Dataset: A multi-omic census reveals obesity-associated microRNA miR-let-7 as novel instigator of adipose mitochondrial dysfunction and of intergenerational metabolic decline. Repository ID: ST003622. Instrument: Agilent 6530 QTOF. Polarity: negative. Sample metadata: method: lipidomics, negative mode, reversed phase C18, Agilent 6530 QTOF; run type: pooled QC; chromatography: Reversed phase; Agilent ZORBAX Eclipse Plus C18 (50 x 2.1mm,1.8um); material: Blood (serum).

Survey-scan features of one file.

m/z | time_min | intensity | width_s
520.911 | 12.43 | 1.5e3 | 7
389.293 | 12.43 | 1.4e3 | 9
401.134 | 12.43 | 1.3e3 | 15
233.035 | 12.44 | 1.4e3 | 11
303.007 | 12.44 | 1.3e3 | 23
146.974 | 12.44 | 1.3e3 | 5
880.040 | 12.45 | 1.5e3 | 5
612.315 | 12.45 | 1.3e3 | 54
179.061 | 12.45 | 1.3e3 | 10
775.007 | 12.46 | 1.5e3 | 28
594.978 | 12.46 | 1.1e3 | 16
265.151 | 12.47 | 2.4e3 | 44
301.011 | 12.47 | 1.6e3 | 72
464.132 | 12.47 | 1.2e3 | 3
947.023 | 12.47 | 1.2e3 | 4
888.999 | 12.47 | 1.1e3 | 13
827.009 | 12.47 | 1.1e3 | 7
469.207 | 12.47 | 2.3e3 | 5
197.966 | 12.47 | 1.4e3 | 19
219.011 | 12.47 | 1.4e3 | 5
179.064 | 12.47 | 1.2e3 | 9
857.003 | 12.47 | 1.2e3 | 24
227.206 | 12.47 | 1.1e3 | 3
568.992 | 12.48 | 1.1e3 | 6
181.071 | 12.49 | 1.3e3 | 11
478.992 | 12.49 | 1.3e3 | 30
311.171 | 12.50 | 1.7e3 | 34
1119.020 | 12.50 | 1.2e3 | 28
101.003 | 12.51 | 2.2e3 | 6
389.297 | 12.51 | 1.7e3 | 4
799.032 | 12.51 | 1.2e3 | 42
498.021 | 12.51 | 1.1e3 | 5
225.023 | 12.52 | 2.1e3 | 3
337.233 | 12.52 | 1.3e3 | 12
102.936 | 12.52 | 1.2e3 | 25
422.132 | 12.52 | 2.3e3 | 10
239.003 | 12.53 | 1.6e3 | 11
449.010 | 12.53 | 1.6e3 | 7
169.063 | 12.53 | 1.2e3 | 12
179.061 | 12.53 | 1.2e3 | 4
274.969 | 12.53 | 1.1e3 | 11
389.291 | 12.55 | 1.6e3 | 4
376.104 | 12.55 | 1.3e3 | 20
289.035 | 12.55 | 1.2e3 | 3
233.032 | 12.55 | 1.1e3 | 5
353.209 | 12.56 | 1.5e3 | 31
198.041 | 12.56 | 1.2e3 | 12
792.864 | 12.56 | 1.2e3 | 28
958.972 | 12.56 | 1.1e3 | 8
581.394 | 12.56 | 1.1e3 | 85
102.939 | 12.57 | 1.2e3 | 6
370.014 | 12.57 | 1.1e3 | 6
551.218 | 12.58 | 2.1e3 | 3
594.983 | 12.58 | 1.2e3 | 11
489.298 | 12.58 | 1.2e3 | 24
1101.005 | 12.58 | 1.2e3 | 45
529.011 | 12.59 | 2.3e3 | 7
422.133 | 12.59 | 2.0e3 | 34
341.112 | 12.59 | 1.9e3 | 9
311.169 | 12.59 | 1.5e3 | 8
423.124 | 12.59 | 1.5e3 | 18
270.092 | 12.59 | 1.2e3 | 28
403.121 | 12.59 | 1.2e3 | 27
308.003 | 12.61 | 2.1e3 | 68
356.968 | 12.61 | 1.9e3 | 93
309.175 | 12.61 | 1.6e3 | 15
219.011 | 12.61 | 1.4e3 | 9
422.997 | 12.61 | 1.2e3 | 28
538.025 | 12.61 | 1.2e3 | 10
297.087 | 12.61 | 1.2e3 | 15
1125.041 | 12.61 | 1.1e3 | 13
101.022 | 12.62 | 1.7e3 | 4
363.139 | 12.63 | 1.3e3 | 19
139.009 | 12.64 | 1.6e3 | 9
253.035 | 12.65 | 2.2e3 | 32
551.285 | 12.65 | 1.2e3 | 6
179.059 | 12.65 | 1.2e3 | 5
198.045 | 12.65 | 1.2e3 | 6
464.139 | 12.66 | 1.4e3 | 12
212.102 | 12.66 | 1.2e3 | 14
240.984 | 12.67 | 1.9e3 | 4
221.004 | 12.67 | 1.5e3 | 13
239.004 | 12.67 | 1.4e3 | 7
301.007 | 12.67 | 1.2e3 | 3
282.255 | 12.68 | 1.8e3 | 93
449.017 | 12.68 | 1.5e3 | 4
389.291 | 12.68 | 1.4e3 | 5
560.998 | 12.68 | 1.3e3 | 10
202.032 | 12.68 | 1.3e3 | 6
977.015 | 12.68 | 1.2e3 | 11
155.030 | 12.70 | 1.7e3 | 5
848.986 | 12.70 | 1.5e3 | 54
400.145 | 12.70 | 1.4e3 | 5
793.017 | 12.70 | 1.3e3 | 31
1119.028 | 12.70 | 1.2e3 | 8
363.249 | 12.70 | 1.1e3 | 7
739.013 | 12.70 | 1.1e3 | 16
303.005 | 12.71 | 1.2e3 | 14
991.002 | 12.71 | 1.1e3 | 4
113.074 | 12.71 | 3.1e3 | 12
225.029 | 12.71 | 2.2e3 | 10
464.140 | 12.71 | 1.4e3 | 7
337.236 | 12.71 | 1.3e3 | 19
859.015 | 12.71 | 1.3e3 | 40
769.002 | 12.71 | 1.3e3 | 9
181.072 | 12.71 | 1.1e3 | 5
274.967 | 12.71 | 1.1e3 | 20
529.035 | 12.72 | 1.9e3 | 4
382.136 | 12.72 | 1.6e3 | 25
568.994 | 12.72 | 1.2e3 | 13
777.015 | 12.73 | 1.7e3 | 42
226.984 | 12.73 | 1.4e3 | 13
663.039 | 12.74 | 1.8e3 | 18
359.188 | 12.74 | 1.2e3 | 46
527.996 | 12.74 | 1.2e3 | 29
212.099 | 12.74 | 1.1e3 | 6
217.166 | 12.74 | 1.1e3 | 13
179.063 | 12.75 | 1.3e3 | 16
221.007 | 12.75 | 1.2e3 | 5
170.011 | 12.75 | 1.2e3 | 36
227.204 | 12.75 | 1.2e3 | 18
512.355 | 12.75 | 1.1e3 | 64
915.012 | 12.76 | 1.7e3 | 157
270.093 | 12.76 | 1.2e3 | 15
102.936 | 12.76 | 1.2e3 | 24
469.205 | 12.76 | 2.5e3 | 15
531.008 | 12.76 | 1.5e3 | 7
383.016 | 12.76 | 1.2e3 | 65
101.002 | 12.77 | 2.3e3 | 8
629.023 | 12.77 | 1.5e3 | 89
560.991 | 12.77 | 1.4e3 | 7
200.975 | 12.77 | 1.2e3 | 5
985.002 | 12.77 | 1.1e3 | 22
146.974 | 12.78 | 1.5e3 | 5
464.135 | 12.78 | 1.3e3 | 4
538.023 | 12.78 | 1.2e3 | 21
385.000 | 12.78 | 1.2e3 | 4
487.306 | 12.80 | 1.5e3 | 46
949.008 | 12.80 | 1.4e3 | 111
142.119 | 12.80 | 1.3e3 | 5
309.177 | 12.81 | 1.9e3 | 31
239.001 | 12.81 | 1.4e3 | 13
373.206 | 12.81 | 1.2e3 | 27
807.004 | 12.82 | 1.2e3 | 8
620.031 | 12.82 | 1.2e3 | 47
159.080 | 12.83 | 2.7e3 | 20
359.001 | 12.83 | 1.9e3 | 3
134.049 | 12.83 | 1.7e3 | 78
270.094 | 12.83 | 1.3e3 | 9
203.037 | 12.84 | 1.5e3 | 3
146.972 | 12.85 | 1.7e3 | 84
423.128 | 12.85 | 1.4e3 | 4
514.325 | 12.85 | 1.2e3 | 32
1012.987 | 12.85 | 1.2e3 | 18
195.087 | 12.85 | 1.2e3 | 7
469.206 | 12.85 | 2.6e3 | 4
179.060 | 12.85 | 1.3e3 | 3
446.982 | 12.86 | 2.7e3 | 8
202.035 | 12.86 | 1.2e3 | 8
445.993 | 12.86 | 1.1e3 | 44
155.003 | 12.87 | 2.9e3 | 4
352.216 | 12.87 | 1.5e3 | 17
142.120 | 12.87 | 1.4e3 | 11
799.032 | 12.87 | 1.2e3 | 14
581.393 | 12.87 | 1.1e3 | 27
385.002 | 12.87 | 1.1e3 | 11
128.037 | 12.88 | 1.2e3 | 13
493.022 | 12.88 | 1.1e3 | 3
487.311 | 12.89 | 1.5e3 | 7
192.962 | 12.89 | 1.1e3 | 26
241.098 | 12.89 | 1.1e3 | 4
401.130 | 12.89 | 1.1e3 | 8
299.148 | 12.90 | 1.4e3 | 7
859.007 | 12.90 | 1.2e3 | 4
447.034 | 12.90 | 2.8e3 | 8
560.994 | 12.90 | 1.8e3 | 46
389.293 | 12.90 | 1.6e3 | 97
745.026 | 12.90 | 1.6e3 | 33
529.010 | 12.91 | 2.0e3 | 10
101.020 | 12.91 | 1.7e3 | 6
464.139 | 12.93 | 1.7e3 | 60
203.105 | 12.93 | 1.4e3 | 53
465.017 | 12.93 | 1.4e3 | 35
909.015 | 12.94 | 1.1e3 | 11
1101.004 | 12.94 | 1.1e3 | 14
375.000 | 12.95 | 1.4e3 | 9
947.020 | 12.95 | 1.2e3 | 29
285.038 | 12.95 | 1.1e3 | 7
225.027 | 12.97 | 2.1e3 | 6
382.132 | 12.98 | 1.3e3 | 7
160.063 | 12.98 | 1.1e3 | 7
693.009 | 12.99 | 1.9e3 | 33
239.002 | 12.99 | 1.2e3 | 4
401.136 | 12.99 | 1.1e3 | 3
692.001 | 12.99 | 1.1e3 | 27
447.022 | 13.00 | 3.0e3 | 8
240.100 | 13.00 | 2.8e3 | 79
449.017 | 13.00 | 1.4e3 | 12
895.011 | 13.00 | 1.3e3 | 91
799.040 | 13.00 | 1.2e3 | 4
